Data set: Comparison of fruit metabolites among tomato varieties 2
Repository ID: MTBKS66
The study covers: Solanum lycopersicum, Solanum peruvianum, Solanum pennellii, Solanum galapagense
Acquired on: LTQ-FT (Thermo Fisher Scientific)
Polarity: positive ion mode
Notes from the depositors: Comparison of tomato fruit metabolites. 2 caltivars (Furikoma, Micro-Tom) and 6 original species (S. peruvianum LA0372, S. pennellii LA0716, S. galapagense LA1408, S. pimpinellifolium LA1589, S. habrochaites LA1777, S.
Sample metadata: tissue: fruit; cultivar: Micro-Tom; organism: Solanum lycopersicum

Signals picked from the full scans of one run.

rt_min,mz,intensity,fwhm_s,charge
53.11,782.589,1.0e4,23,-
53.11,1139.581,6.2e3,11,-
53.14,249.206,7.9e3,34,-
53.20,818.417,1.2e4,23,-
53.26,309.999,2.0e4,9,-
53.29,810.383,8.7e3,22,-
53.32,1253.541,9.8e3,44,-
53.32,235.186,6.7e3,23,-
53.35,378.040,4.3e4,11,-
53.35,382.030,1.4e4,22,-
53.35,143.061,7.7e3,14,-
53.44,379.035,1.3e4,41,-
53.44,781.537,7.2e3,22,-
53.44,381.032,5.5e3,13,-
53.47,309.998,2.4e4,16,-
53.47,380.043,7.0e3,33,-
53.50,608.269,6.4e3,24,-
53.59,266.233,1.1e4,74,-
53.59,540.623,6.1e3,11,-
53.62,415.199,1.1e4,80,-
53.65,308.001,2.3e4,9,-
53.65,1139.618,1.1e4,36,-
53.65,796.599,8.5e3,22,-
53.65,271.188,5.6e3,7,-
53.68,1124.647,1.6e4,72,-
53.68,376.023,5.7e3,47,-
53.72,415.450,9.9e3,18,-
53.72,810.604,3.7e3,13,3
53.75,249.206,6.4e3,20,-
53.75,1140.626,5.4e3,11,-
53.78,382.030,1.9e4,33,-
53.81,378.039,4.4e4,38,-
53.81,469.348,1.0e4,36,-
53.84,818.415,1.4e4,16,-
53.84,608.270,6.5e3,7,-
53.90,1125.649,6.2e3,49,-
53.90,1140.583,5.8e3,16,-
53.93,377.033,4.5e3,29,-
53.96,266.233,9.6e3,31,-
53.99,553.597,1.5e4,34,-
